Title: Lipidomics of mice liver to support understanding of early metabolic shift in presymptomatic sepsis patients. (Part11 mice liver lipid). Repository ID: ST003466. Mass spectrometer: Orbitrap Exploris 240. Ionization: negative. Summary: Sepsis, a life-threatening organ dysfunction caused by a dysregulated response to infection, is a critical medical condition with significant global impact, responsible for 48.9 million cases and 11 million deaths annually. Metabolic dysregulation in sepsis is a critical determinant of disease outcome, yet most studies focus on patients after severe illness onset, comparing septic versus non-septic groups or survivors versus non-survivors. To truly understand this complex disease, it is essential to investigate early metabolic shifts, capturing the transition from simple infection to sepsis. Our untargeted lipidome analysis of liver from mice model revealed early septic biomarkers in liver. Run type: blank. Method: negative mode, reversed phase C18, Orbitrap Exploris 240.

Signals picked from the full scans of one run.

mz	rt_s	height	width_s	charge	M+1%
416.074	204	5.8e4	30	-	-
225.897	210	8.0e4	5	-	-
249.978	224	1.5e5	3	-	-
808.037	224	1.1e5	3	1	59
812.034	224	5.6e4	4	-	-
799.141	224	4.3e5	4	1	63
313.078	224	9.0e4	10	1	21
818.066	224	5.9e4	3	1	61
444.106	240	7.5e4	6	-	-
446.102	241	6.2e4	7	-	-
755.096	261	7.6e4	8	1	63
201.071	262	7.2e4	21	-	-
200.859	282	6.7e4	4	-	-
873.160	285	2.5e5	5	1	75
884.053	285	9.4e4	5	1	61
882.056	285	7.4e4	5	1	77
803.197	285	5.4e4	5	1	77
200.859	299	1.3e5	4	-	-
352.854	299	7.1e4	4	-	-
200.859	312	9.5e4	5	-	-
249.978	318	1.7e5	5	-	-
239.949	318	1.0e5	5	-	-
225.897	318	9.6e4	5	-	-
231.918	318	8.1e4	3	-	-
221.889	318	7.6e4	5	-	-
205.988	318	5.3e4	4	-	-
200.859	318	1.1e5	4	-	-
352.853	318	6.6e4	5	-	-
565.281	326	5.5e4	165	-	-
200.859	330	1.8e5	7	-	-
352.854	330	7.0e4	7	-	-
469.781	332	8.7e4	5	-	-
259.816	343	5.8e4	8	-	-
289.938	357	5.4e4	35	-	-
632.817	359	6.6e4	28	-	-
829.565	363	6.2e4	4	-	-
828.561	365	9.7e4	7	-	-
947.179	369	1.5e5	6	1	86
877.214	369	6.2e4	5	1	55
958.073	369	5.8e4	8	1	56
239.949	373	9.9e4	3	-	-
200.859	373	8.1e4	5	-	-
225.798	373	7.6e4	4	-	-
753.542	377	6.0e4	7	1	74
200.859	383	1.5e5	7	-	-
352.853	387	8.5e4	5	-	-
808.533	393	7.7e4	7	1	44
740.546	393	6.0e5	7	1	42
553.233	394	1.6e5	5	1	30
598.373	395	5.6e4	5	-	-
200.859	401	1.5e5	2	-	-
782.637	418	4.2e5	9	1	47
850.624	419	6.8e4	9	-	-
235.926	420	2.4e5	5	-	-
225.799	420	9.8e4	3	-	-
212.911	420	9.8e4	7	-	-
352.854	420	9.0e4	4	-	-
231.918	420	8.9e4	5	-	-
784.644	420	5.4e4	11	-	-
225.897	428	1.2e5	3	-	-
249.978	432	2.7e5	3	1	8
239.949	432	1.7e5	3	-	-
303.939	432	9.4e4	35	-	-
352.854	432	8.9e4	4	-	-
225.798	432	6.7e4	7	-	-
654.807	443	6.0e4	35	-	-
528.863	448	6.6e4	6	-	-
203.074	450	7.1e4	13	-	-
352.854	462	5.5e4	7	-	-
456.862	467	6.5e4	96	-	-
1021.198	481	8.9e4	11	1	90
249.978	483	3.1e5	3	-	-
235.926	483	2.8e5	3	-	-
217.865	483	1.7e5	4	-	-
225.897	483	1.6e5	3	-	-
352.854	483	1.6e5	3	-	-
239.949	483	1.4e5	3	-	-
200.859	483	8.8e4	3	-	-
220.814	485	7.0e4	29	-	-
341.049	487	3.5e5	823	-	-
1063.535	487	6.6e4	7	-	-
797.604	488	1.7e6	10	1	48
927.561	488	1.3e5	9	1	53
995.548	489	1.0e5	7	1	49
865.591	489	2.2e5	10	1	59
607.328	490	1.3e5	29	-	-
796.598	490	1.2e5	10	-	-
933.577	490	8.9e4	9	-	-
787.575	490	8.3e4	10	1	45
592.837	490	6.5e4	50	-	-
800.613	490	5.8e4	7	-	-
352.854	501	6.5e4	6	-	-
235.926	510	3.2e5	3	-	-
249.978	510	3.0e5	3	1	8
225.897	510	2.5e5	3	-	-
239.949	510	2.2e5	3	-	-
352.853	510	1.5e5	3	-	-
231.918	510	1.0e5	3	-	-
241.946	510	6.5e4	4	-	-
512.166	510	6.1e4	5	-	-
225.798	510	5.9e4	5	-	-
709.552	526	9.4e4	9	1	52
200.859	533	6.7e4	5	-	-
239.949	540	1.1e5	3	-	-
225.798	540	6.8e4	13	-	-
200.859	540	5.7e4	3	-	-
352.853	544	7.9e4	5	-	-
203.082	544	6.9e4	14	-	-
774.808	546	5.8e4	53	-	-
768.791	546	5.6e4	47	-	-
491.359	546	5.5e4	12	-	-
221.842	547	3.2e5	741	-	-
504.135	547	7.3e4	21	-	-
384.875	547	7.2e4	27	-	-
334.939	547	6.0e4	23	-	-
288.936	547	2.9e5	768	-	-
565.281	547	7.1e4	8	-	-
416.074	547	5.4e4	21	-	-
265.148	548	5.8e4	10	-	-
696.794	548	5.4e4	30	-	-
421.226	549	8.8e4	11	1	31
305.927	549	5.4e4	86	-	-
644.788	551	5.5e4	12	-	-
576.803	551	6.2e4	8	-	-
352.854	559	8.6e4	3	-	-
660.708	559	8.3e4	7	-	-
352.854	571	2.0e5	3	-	-
249.978	571	1.8e5	3	-	-
200.859	571	7.0e4	4	-	-
235.926	590	3.2e5	3	-	-
249.978	590	3.1e5	3	-	-
239.949	590	1.7e5	3	-	-
225.897	590	1.6e5	3	-	-
231.917	590	1.2e5	3	-	-
200.859	590	7.1e4	5	-	-
227.894	590	5.4e4	5	-	-
660.709	606	1.1e5	4	-	-
207.837	608	4.2e5	16	-	-
205.840	608	4.1e5	25	-	-
249.978	608	3.9e5	4	1	12
215.868	608	3.8e5	6	-	-
235.926	608	3.0e5	7	-	-
239.949	608	2.8e5	3	-	-
217.865	608	2.2e5	7	-	-
225.897	608	2.1e5	7	-	-
352.853	608	2.0e5	3	-	-
209.834	608	1.5e5	20	-	-
228.846	608	9.7e4	16	-	-
313.968	608	8.6e4	6	-	-
482.811	608	8.5e4	5	-	-
205.988	608	7.8e4	5	-	-
241.946	608	7.8e4	5	-	-
361.889	608	7.7e4	7	-	-
489.829	608	7.7e4	12	-	-
429.877	608	6.5e4	5	-	-
227.894	608	6.5e4	6	-	-
420.841	608	6.2e4	6	-	-
252.927	608	6.1e4	14	-	-
239.903	608	5.7e4	18	-	-
231.918	610	1.2e5	10	-	-
618.785	610	6.1e4	9	-	-
512.166	612	7.6e4	16	-	-
225.798	612	6.2e4	9	-	-
352.854	618	1.3e5	3	-	-
700.804	625	7.4e4	52	-	-
1095.217	628	5.3e4	13	-	-
1096.217	631	6.3e4	10	-	-
239.949	641	1.1e5	3	-	-
225.897	641	1.1e5	3	-	-
352.854	641	5.5e4	3	-	-
628.806	644	7.2e4	40	-	-
239.949	659	1.1e5	3	-	-
241.946	659	5.5e4	3	-	-
249.978	664	2.0e5	3	-	-
424.911	672	8.9e4	165	-	-
352.853	678	1.2e5	4	-	-
225.798	678	7.9e4	3	-	-
420.841	678	6.7e4	6	-	-
365.884	678	6.7e4	18	-	-
223.839	678	5.6e4	11	-	-
218.817	679	6.8e4	9	-	-
320.886	688	6.7e4	10	-	-
352.854	699	1.6e5	4	-	-
200.859	699	1.3e5	5	-	-
239.949	699	1.1e5	3	-	-
560.819	701	7.1e4	53	-	-
430.859	701	9.7e4	560	-	-
582.818	705	5.7e4	18	-	-
225.897	707	1.3e5	5	-	-
239.949	707	1.2e5	3	-	-
361.889	707	6.7e4	3	-	-
622.856	711	5.8e4	51	-	-
248.900	718	1.6e5	757	-	-
278.908	720	7.0e4	95	-	-
242.898	721	8.6e4	5	-	-
200.859	721	7.5e4	4	-	-
200.859	746	6.8e4	3	-	-
554.869	749	7.9e4	33	-	-
352.854	751	9.8e4	4	-	-
446.845	761	7.1e4	30	-	-
